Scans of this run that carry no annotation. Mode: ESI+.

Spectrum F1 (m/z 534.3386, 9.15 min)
peaks <- data.frame(mz = c(534.337, 532.351, 531.364, 525.931, 509.621, 486.806, 459.954, 423.213, 422.206, 401.262, 367.200, 363.175, 348.191, 337.104, 307.114, 305.260, 302.182, 301.139, 297.249, 289.211, 285.218, 283.291, 283.235, 283.205, 282.282, 275.196, 274.233, 273.221, 267.236, 253.242, 252.245, 251.237, 237.220, 223.204, 184.075, 119.085),
  intensity = c(100, 6, 5, 5, 7, 8, 6, 7, 20, 7, 5, 9, 7, 8, 10, 7, 7, 8, 5, 5, 8, 9, 7, 9, 5, 5, 9, 10, 10, 8, 18, 42, 8, 8, 5, 6))

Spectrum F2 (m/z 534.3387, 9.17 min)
peaks <- data.frame(mz = c(534.341, 531.273, 499.436, 478.271, 464.783, 432.314, 423.214, 422.215, 411.284, 366.153, 359.956, 359.293, 333.165, 301.222, 301.154, 289.214, 285.217, 285.177, 284.293, 282.282, 274.224, 273.220, 271.202, 268.238, 267.239, 263.230, 252.238, 251.238, 223.206, 222.116, 221.121, 195.174, 167.051, 141.132, 121.102, 119.085),
  intensity = c(84, 5, 6, 7, 6, 6, 7, 12, 6, 7, 6, 9, 5, 8, 5, 9, 11, 6, 7, 8, 7, 20, 10, 6, 8, 5, 16, 100, 5, 7, 6, 8, 8, 6, 10, 12))

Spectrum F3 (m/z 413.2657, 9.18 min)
peaks <- data.frame(mz = c(413.269, 411.377, 411.326, 411.283, 411.245, 410.295, 396.267, 393.398, 393.314, 392.388, 380.162, 373.273, 373.215, 371.223, 317.309, 316.219, 305.207, 285.183, 284.186, 273.165, 251.245, 227.128, 215.101, 211.149, 190.070, 184.072, 183.063, 172.058, 171.063, 153.055, 135.042, 125.059, 123.112, 121.063, 107.052),
  intensity = c(67, 12, 21, 12, 30, 15, 12, 12, 7, 14, 12, 8, 13, 14, 12, 9, 11, 8, 17, 13, 10, 70, 10, 13, 11, 15, 9, 18, 25, 100, 19, 9, 8, 11, 13))

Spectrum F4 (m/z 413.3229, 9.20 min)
peaks <- data.frame(mz = c(413.324, 411.268, 397.301, 392.389, 376.302, 370.285, 342.743, 339.256, 302.191, 284.186, 283.238, 283.191, 261.164, 257.165, 251.148, 228.139, 227.128, 225.070, 191.073, 190.072, 184.074, 183.122, 171.068, 154.057, 153.055, 141.099, 135.047, 125.059),
  intensity = c(100, 8, 4, 8, 10, 7, 6, 9, 6, 9, 4, 15, 6, 6, 4, 5, 29, 5, 4, 6, 7, 4, 11, 5, 46, 6, 6, 5))

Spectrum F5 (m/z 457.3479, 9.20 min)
peaks <- data.frame(mz = c(457.350, 455.408, 455.355, 455.186, 454.319, 442.368, 439.373, 428.356, 350.194, 348.200, 311.246, 311.087, 264.217, 257.069, 252.246, 251.244, 218.203, 209.189, 191.103, 173.098, 161.134, 153.057, 147.117, 110.108, 105.068),
  intensity = c(100, 7, 14, 7, 9, 5, 10, 5, 9, 7, 6, 7, 7, 5, 8, 10, 7, 6, 6, 7, 7, 9, 11, 7, 7))

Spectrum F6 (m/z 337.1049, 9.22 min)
peaks <- data.frame(mz = c(337.104, 335.298, 335.253, 335.219, 335.183, 335.135, 320.294, 319.264, 317.287, 297.219, 296.208, 224.134, 223.094, 171.064, 169.024, 153.054, 127.097, 125.061, 105.073),
  intensity = c(100, 17, 9, 14, 5, 5, 3, 5, 3, 3, 4, 4, 4, 3, 3, 16, 4, 3, 3))

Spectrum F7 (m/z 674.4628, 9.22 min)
peaks <- data.frame(mz = c(674.469, 671.368, 603.383, 602.379, 601.370, 546.313, 545.308, 527.297, 520.852, 490.244, 489.250, 472.253, 471.230, 433.190, 422.257, 421.253, 416.172, 415.174, 392.763, 365.272, 365.132, 324.189, 323.185, 311.267, 309.128, 277.177, 267.123, 249.116, 239.102, 220.175, 219.176, 184.109, 184.077, 153.060, 145.107, 107.047),
  intensity = c(19, 19, 18, 27, 20, 45, 100, 25, 19, 17, 29, 16, 17, 19, 47, 60, 18, 20, 16, 26, 16, 27, 59, 18, 25, 16, 95, 17, 20, 20, 27, 17, 32, 20, 22, 21))

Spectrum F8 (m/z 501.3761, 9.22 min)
peaks <- data.frame(mz = c(501.376, 499.284, 273.217, 253.212, 252.241, 251.238, 249.224, 237.217, 182.123, 181.160, 178.117),
  intensity = c(13, 2, 2, 3, 26, 100, 3, 2, 2, 2, 2))

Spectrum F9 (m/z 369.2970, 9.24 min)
peaks <- data.frame(mz = c(369.297, 367.230, 352.359, 332.192, 331.231, 297.190, 251.195, 184.071, 140.116, 119.088, 111.080),
  intensity = c(100, 6, 4, 7, 5, 7, 10, 6, 7, 5, 7))

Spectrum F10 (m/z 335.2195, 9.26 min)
peaks <- data.frame(mz = c(335.220, 333.337, 333.282, 333.169, 319.299, 302.241, 295.202, 293.178, 291.220, 285.180, 274.222, 263.238, 257.220, 239.086, 231.082, 224.126, 224.093, 223.092, 193.193, 193.158, 183.164, 181.804, 175.149, 168.031, 150.063, 149.030, 119.086, 105.047),
  intensity = c(100, 2, 3, 9, 2, 2, 2, 3, 2, 3, 4, 2, 2, 3, 2, 3, 4, 4, 2, 2, 2, 2, 3, 5, 2, 2, 4, 3))

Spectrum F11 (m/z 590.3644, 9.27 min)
peaks <- data.frame(mz = c(590.362, 588.449, 588.352, 587.464, 528.340, 418.220, 341.212, 339.251, 339.173, 338.117, 337.159, 337.103, 336.230, 335.218, 310.319, 290.146, 280.156, 269.098, 262.144, 251.239, 249.104, 235.147, 234.148, 224.102, 223.098, 221.213, 216.141, 216.104, 207.138, 205.085, 189.128, 176.141, 165.090, 148.094, 144.044, 118.068),
  intensity = c(100, 10, 24, 9, 7, 17, 7, 8, 12, 12, 8, 22, 19, 19, 12, 8, 16, 11, 9, 12, 9, 15, 20, 12, 15, 8, 10, 13, 14, 12, 8, 7, 7, 8, 7, 9))

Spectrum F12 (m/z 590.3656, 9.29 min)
peaks <- data.frame(mz = c(590.365, 588.471, 588.349, 550.825, 530.344, 478.241, 471.333, 426.396, 423.309, 422.182, 418.222, 389.195, 358.203, 341.235, 339.250, 337.270, 337.153, 337.103, 336.227, 335.219, 310.186, 293.196, 280.153, 262.144, 257.135, 257.076, 252.242, 234.150, 223.101, 219.133, 216.141, 216.098, 207.141, 205.089, 184.071, 121.109),
  intensity = c(100, 5, 22, 5, 16, 9, 5, 5, 6, 4, 14, 4, 7, 9, 6, 5, 4, 17, 22, 28, 6, 5, 7, 10, 4, 5, 4, 9, 15, 4, 4, 9, 18, 6, 8, 4))

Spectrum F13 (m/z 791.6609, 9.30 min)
peaks <- data.frame(mz = c(791.657, 789.585, 788.599, 773.637, 761.579, 651.531, 605.548, 604.521, 504.336, 373.375, 341.294, 335.221, 325.271, 309.137, 261.238, 250.071, 196.074, 185.077, 184.074, 169.084, 168.079, 166.063, 150.072, 146.982, 125.002, 104.103, 98.984),
  intensity = c(12, 3, 4, 2, 3, 4, 4, 3, 5, 3, 2, 3, 3, 3, 4, 4, 4, 16, 100, 3, 35, 3, 5, 3, 3, 3, 3))

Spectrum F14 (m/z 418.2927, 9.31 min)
peaks <- data.frame(mz = c(418.292, 416.277, 400.317, 399.326, 381.358, 381.312, 354.314, 322.235, 271.239, 259.167, 252.240, 252.129, 227.126, 226.177, 225.158, 215.089, 209.153, 208.129, 192.172, 183.073, 171.062, 162.099, 157.100, 153.054, 151.081, 146.110, 135.045, 125.058, 109.102, 109.065),
  intensity = c(100, 18, 14, 26, 7, 7, 14, 12, 8, 9, 16, 7, 19, 8, 15, 15, 8, 8, 16, 12, 27, 12, 13, 31, 11, 12, 8, 8, 16, 9))

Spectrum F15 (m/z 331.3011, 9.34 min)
peaks <- data.frame(mz = c(329.253, 313.250, 302.253, 297.234, 273.218, 240.278, 201.114, 183.103, 149.062, 133.083, 128.044, 127.038, 99.044),
  intensity = c(33, 19, 17, 25, 32, 23, 50, 56, 37, 26, 21, 100, 20))

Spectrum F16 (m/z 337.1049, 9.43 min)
peaks <- data.frame(mz = c(337.105, 335.287, 335.219, 335.171, 319.263, 317.279, 304.311, 303.216, 293.179, 275.265, 249.140, 150.027, 149.023, 147.117),
  intensity = c(100, 5, 12, 7, 4, 3, 4, 5, 8, 4, 3, 5, 7, 3))

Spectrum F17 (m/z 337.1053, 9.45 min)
peaks <- data.frame(mz = c(337.106, 335.258, 335.213, 335.184, 334.176, 321.313, 321.178, 316.190, 293.168, 277.183, 261.225, 195.089, 149.025),
  intensity = c(100, 12, 9, 17, 7, 4, 5, 5, 8, 5, 6, 4, 5))

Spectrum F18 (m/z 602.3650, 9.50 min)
peaks <- data.frame(mz = c(602.365, 600.408, 599.477, 598.820, 597.949, 543.346, 542.342, 541.232, 521.397, 509.437, 490.234, 482.339, 430.298, 430.224, 428.892, 403.209, 383.310, 370.201, 339.255, 337.111, 325.271, 323.181, 311.257, 293.157, 292.158, 274.148, 273.224, 247.211, 246.149, 229.144, 228.139, 219.138, 200.143, 183.118, 131.078, 52.049),
  intensity = c(100, 5, 5, 7, 6, 8, 6, 6, 8, 6, 8, 5, 6, 14, 6, 7, 9, 6, 6, 17, 6, 8, 7, 5, 12, 16, 6, 6, 20, 6, 13, 9, 8, 9, 5, 7))

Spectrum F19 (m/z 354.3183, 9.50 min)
peaks <- data.frame(mz = c(354.320, 352.319, 352.292, 333.304, 332.307, 331.302, 313.296, 311.242, 301.287, 297.281, 295.281, 276.244, 212.153, 182.053, 157.117, 131.089, 113.078, 109.066, 101.044, 99.062, 97.046),
  intensity = c(32, 6, 8, 7, 15, 100, 35, 15, 13, 7, 13, 8, 8, 9, 8, 9, 11, 8, 6, 7, 16))

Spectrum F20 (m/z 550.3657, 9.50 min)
peaks <- data.frame(mz = c(548.468, 548.401, 489.320, 438.228, 437.211, 378.227, 371.101, 355.065, 345.280, 336.175, 297.241, 295.161, 291.230, 283.276, 281.059, 276.158, 272.144, 258.152, 251.096, 245.110, 225.075, 225.047, 218.133, 217.119, 207.059, 204.147, 193.122, 189.123, 184.076, 179.069, 166.063, 134.058, 127.047),
  intensity = c(97, 41, 40, 41, 78, 76, 56, 68, 60, 59, 41, 40, 48, 63, 39, 84, 65, 68, 59, 44, 42, 70, 39, 100, 63, 49, 85, 74, 64, 58, 60, 47, 63))

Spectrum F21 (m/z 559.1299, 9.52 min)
peaks <- data.frame(mz = c(559.132, 557.420, 557.350, 556.413, 556.348, 549.858, 385.332, 379.340, 373.096, 372.095, 357.063, 356.065, 353.295, 340.272, 337.107, 333.160, 332.750, 326.205, 323.188, 311.246, 306.277, 301.053, 281.057, 267.997, 225.045, 223.072, 184.070, 147.122, 145.107),
  intensity = c(100, 9, 5, 8, 6, 8, 11, 5, 8, 7, 10, 9, 9, 8, 6, 10, 8, 8, 6, 8, 6, 9, 8, 6, 7, 9, 12, 7, 6))

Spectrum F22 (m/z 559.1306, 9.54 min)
peaks <- data.frame(mz = c(559.131, 557.355, 556.433, 556.400, 503.307, 419.084, 373.099, 371.102, 359.303, 356.065, 273.224, 248.196, 225.060, 223.066, 209.034, 205.122, 184.070, 146.096, 119.092),
  intensity = c(100, 5, 5, 4, 6, 6, 8, 5, 7, 4, 9, 4, 9, 8, 5, 9, 4, 6, 4))

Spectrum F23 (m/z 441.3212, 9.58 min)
peaks <- data.frame(mz = c(441.324, 431.321, 425.345, 424.376, 424.287, 330.139, 311.185, 300.290, 270.287, 222.148, 217.068, 201.069, 200.066, 199.060, 182.053, 181.050, 180.149, 159.072, 154.062, 153.055, 149.135, 139.043, 137.058, 135.117, 135.042, 125.058, 119.084, 110.070, 109.064, 107.047),
  intensity = c(7, 5, 6, 4, 3, 5, 8, 7, 6, 4, 5, 5, 11, 76, 18, 100, 3, 5, 5, 20, 5, 4, 3, 5, 4, 4, 6, 6, 27, 6))

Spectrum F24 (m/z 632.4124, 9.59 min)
peaks <- data.frame(mz = c(632.410, 630.404, 629.492, 629.397, 594.390, 575.412, 575.357, 573.374, 572.399, 523.254, 515.332, 464.230, 463.302, 463.230, 460.266, 445.226, 423.186, 404.212, 403.210, 387.150, 348.134, 346.123, 329.130, 320.197, 300.252, 281.126, 270.105, 269.102, 252.091, 251.092, 232.175, 232.135, 206.084, 205.084, 135.112, 133.102),
  intensity = c(100, 29, 15, 12, 15, 20, 40, 15, 18, 15, 13, 16, 22, 34, 30, 13, 13, 24, 46, 12, 14, 20, 14, 12, 14, 12, 19, 63, 17, 24, 13, 23, 15, 37, 13, 16))

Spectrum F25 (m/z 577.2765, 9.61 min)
peaks <- data.frame(mz = c(577.276, 575.478, 575.394, 575.355, 575.284, 574.449, 523.362, 521.412, 521.209, 519.376, 451.282, 409.276, 401.364, 373.204, 337.102, 335.183, 325.210, 311.255, 293.157, 292.152, 287.247, 274.149, 269.149, 264.175, 257.205, 251.144, 245.184, 228.147, 205.122, 184.077, 179.106, 133.098, 104.111),
  intensity = c(100, 4, 13, 5, 4, 4, 5, 8, 4, 4, 7, 5, 5, 9, 4, 4, 9, 4, 4, 6, 5, 6, 4, 5, 4, 4, 5, 8, 4, 4, 6, 6, 5))

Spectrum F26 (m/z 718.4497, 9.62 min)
peaks <- data.frame(mz = c(718.447, 716.436, 715.544, 715.436, 659.437, 658.426, 656.412, 631.156, 599.404, 598.403, 575.508, 573.518, 547.309, 546.305, 544.288, 489.247, 487.290, 486.279, 463.296, 436.342, 435.184, 434.181, 377.124, 374.139, 339.283, 334.158, 333.163, 277.102, 266.163, 242.150, 198.087, 188.092, 184.074, 152.053, 140.924, 107.057),
  intensity = c(100, 30, 8, 10, 9, 23, 9, 6, 7, 7, 7, 7, 7, 18, 7, 9, 12, 13, 6, 6, 14, 8, 6, 7, 9, 12, 10, 8, 6, 9, 6, 6, 69, 8, 7, 6))

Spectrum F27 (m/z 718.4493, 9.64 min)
peaks <- data.frame(mz = c(718.447, 716.446, 715.446, 712.466, 702.507, 661.400, 659.421, 658.431, 656.404, 609.282, 606.310, 597.409, 573.535, 549.477, 549.253, 547.321, 546.299, 544.324, 544.271, 487.283, 486.273, 439.221, 434.177, 430.293, 393.288, 388.269, 374.156, 337.156, 337.104, 333.168, 325.275, 306.161, 305.232, 305.169, 185.076, 184.074),
  intensity = c(100, 19, 11, 7, 5, 13, 9, 11, 10, 5, 15, 9, 7, 9, 9, 8, 15, 6, 6, 10, 15, 7, 7, 5, 6, 9, 5, 6, 8, 12, 12, 6, 7, 6, 10, 56))

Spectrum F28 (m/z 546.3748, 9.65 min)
peaks <- data.frame(mz = c(546.373, 544.365, 543.485, 543.366, 536.952, 489.320, 467.332, 419.198, 411.780, 378.276, 378.223, 366.228, 360.218, 355.206, 337.108, 323.254, 322.162, 320.106, 311.251, 304.147, 297.212, 238.175, 225.073, 223.100, 216.139, 214.084, 207.068, 197.153, 188.152, 184.075, 179.068, 161.136, 135.120, 133.065),
  intensity = c(100, 71, 54, 25, 32, 52, 42, 33, 29, 28, 26, 29, 26, 19, 52, 24, 26, 26, 20, 23, 24, 29, 85, 29, 26, 30, 51, 31, 29, 46, 50, 30, 27, 21))

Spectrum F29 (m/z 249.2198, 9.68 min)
peaks <- data.frame(mz = c(249.222, 247.208, 247.173, 193.200, 193.118, 136.113, 125.096, 123.117, 121.099, 111.080, 103.056),
  intensity = c(100, 18, 13, 17, 25, 18, 15, 17, 20, 19, 20))

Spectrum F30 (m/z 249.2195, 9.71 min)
peaks <- data.frame(mz = c(249.222, 247.242, 247.206, 233.224, 201.135, 195.178, 181.162, 136.091, 125.093, 123.116, 109.102, 109.069, 61.092),
  intensity = c(100, 21, 53, 21, 19, 18, 16, 16, 15, 14, 14, 14, 20))

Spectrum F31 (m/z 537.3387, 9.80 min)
peaks <- data.frame(mz = c(537.340, 535.812, 535.460, 535.324, 481.249, 479.357, 479.264, 477.318, 409.276, 408.266, 366.223, 365.343, 318.185, 301.150, 296.157, 294.130, 288.113, 282.279, 281.293, 278.184, 277.129, 254.135, 253.270, 239.093, 226.192, 214.076, 213.079, 204.137, 195.066, 193.043, 185.093, 184.074, 169.087, 167.070, 149.136, 147.115),
  intensity = c(100, 5, 8, 58, 5, 9, 5, 6, 7, 7, 5, 5, 7, 5, 6, 12, 9, 17, 9, 8, 14, 9, 8, 7, 8, 5, 10, 12, 11, 9, 12, 11, 7, 5, 7, 7))

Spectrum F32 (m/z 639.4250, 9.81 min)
peaks <- data.frame(mz = c(639.425, 637.505, 637.412, 636.413, 631.200, 626.567, 584.390, 583.369, 468.310, 421.272, 394.281, 359.179, 333.170, 320.151, 303.145, 302.140, 284.292, 282.273, 273.192, 256.138, 236.169, 233.201, 220.178, 219.175, 199.113, 185.078, 184.070, 165.113, 137.011, 111.082),
  intensity = c(55, 9, 11, 20, 10, 6, 7, 6, 5, 7, 8, 6, 9, 6, 11, 9, 6, 6, 7, 6, 7, 7, 17, 100, 8, 8, 12, 10, 8, 8))

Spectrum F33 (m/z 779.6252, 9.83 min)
peaks <- data.frame(mz = c(779.628, 777.629, 777.580, 776.580, 776.128, 766.581, 761.530, 597.502, 593.554, 592.571, 591.556, 575.547, 548.311, 501.279, 500.280, 392.282, 359.251, 358.306, 353.791, 349.216, 349.164, 337.102, 186.078, 185.077, 184.074, 173.838, 169.086, 168.078, 148.009, 125.002, 104.108, 77.023, 54.068),
  intensity = c(23, 8, 4, 3, 3, 2, 3, 3, 3, 3, 4, 3, 2, 2, 3, 5, 5, 2, 3, 3, 3, 2, 3, 5, 100, 3, 3, 6, 3, 2, 4, 3, 3))

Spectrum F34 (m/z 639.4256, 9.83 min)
peaks <- data.frame(mz = c(639.425, 637.531, 637.402, 636.505, 636.405, 584.401, 583.376, 576.372, 554.391, 521.410, 480.341, 472.273, 451.305, 392.271, 383.212, 365.195, 365.138, 360.162, 352.173, 338.111, 321.153, 320.152, 303.142, 277.121, 275.128, 268.134, 228.140, 220.177, 219.174, 203.147, 177.178, 161.949, 159.117, 128.054, 107.081, 95.084),
  intensity = c(64, 7, 15, 6, 37, 10, 9, 9, 11, 9, 10, 12, 7, 12, 8, 12, 7, 8, 12, 8, 8, 14, 10, 8, 6, 6, 8, 28, 100, 14, 9, 9, 7, 8, 7, 7))

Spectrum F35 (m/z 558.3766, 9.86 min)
peaks <- data.frame(mz = c(558.374, 556.444, 556.365, 447.259, 446.253, 382.341, 381.291, 378.293, 372.223, 355.252, 345.220, 336.149, 320.156, 306.277, 203.070, 157.898, 149.022, 102.071),
  intensity = c(100, 6, 8, 12, 18, 10, 7, 14, 8, 5, 7, 8, 8, 8, 7, 8, 11, 9))

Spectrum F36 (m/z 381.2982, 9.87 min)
peaks <- data.frame(mz = c(381.297, 379.290, 378.302, 364.311, 363.300, 362.694, 334.267, 296.142, 207.118, 195.127, 187.104, 184.071, 175.145, 157.104),
  intensity = c(100, 4, 5, 3, 6, 4, 3, 4, 3, 3, 3, 13, 3, 3))

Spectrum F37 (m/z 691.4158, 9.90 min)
peaks <- data.frame(mz = c(691.416, 689.536, 689.488, 689.417, 689.368, 688.455, 687.547, 674.360, 644.188, 633.450, 551.494, 550.495, 549.481, 547.508, 547.467, 502.247, 447.300, 445.277, 435.358, 386.237, 385.235, 382.306, 381.296, 349.168, 337.095, 334.174, 333.165, 312.270, 302.714, 286.147, 219.172, 184.076, 168.081, 164.146, 144.065, 104.112),
  intensity = c(100, 14, 9, 9, 6, 8, 8, 8, 7, 8, 6, 8, 9, 9, 8, 10, 5, 7, 8, 8, 8, 6, 6, 5, 12, 6, 14, 7, 7, 6, 6, 27, 7, 8, 8, 7))

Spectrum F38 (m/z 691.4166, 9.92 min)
peaks <- data.frame(mz = c(691.418, 689.575, 689.514, 689.479, 689.420, 689.398, 688.388, 676.458, 636.453, 550.510, 549.489, 548.513, 547.467, 502.251, 477.913, 475.490, 470.371, 445.199, 408.192, 385.232, 381.295, 379.279, 368.191, 364.205, 349.270, 337.720, 337.101, 333.167, 280.128, 279.118, 184.075, 135.115),
  intensity = c(100, 2, 4, 4, 3, 2, 2, 2, 2, 3, 4, 3, 3, 2, 3, 4, 2, 2, 3, 5, 2, 4, 3, 2, 2, 3, 7, 8, 4, 2, 12, 2))

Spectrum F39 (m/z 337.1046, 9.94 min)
peaks <- data.frame(mz = c(337.105, 335.292, 335.253, 335.180, 293.174, 232.139, 123.116),
  intensity = c(100, 6, 5, 9, 5, 6, 5))

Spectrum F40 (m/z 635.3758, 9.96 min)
peaks <- data.frame(mz = c(635.375, 633.405, 632.503, 632.411, 576.366, 575.353, 523.262, 520.286, 519.305, 516.331, 515.335, 463.230, 403.209, 347.145, 270.110, 269.102, 252.094, 251.093, 234.150, 233.081, 223.097, 215.073, 212.099, 211.098, 209.082, 207.098, 205.087, 193.086, 189.091, 188.079, 187.074, 177.092, 159.080, 149.062, 145.068, 131.089),
  intensity = c(100, 5, 7, 18, 6, 17, 5, 5, 5, 6, 9, 13, 6, 6, 11, 23, 11, 67, 9, 33, 11, 9, 6, 15, 7, 6, 29, 5, 5, 5, 21, 5, 6, 5, 5, 5))

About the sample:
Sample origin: Tunicata
Acquired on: Bruker Maxis qTOF
Preparation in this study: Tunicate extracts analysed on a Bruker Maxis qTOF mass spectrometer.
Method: Bruker Maxis qTOF
Material: tunicate extract
Setting: South Africa marine collection
Project: South African Tunicate Collection
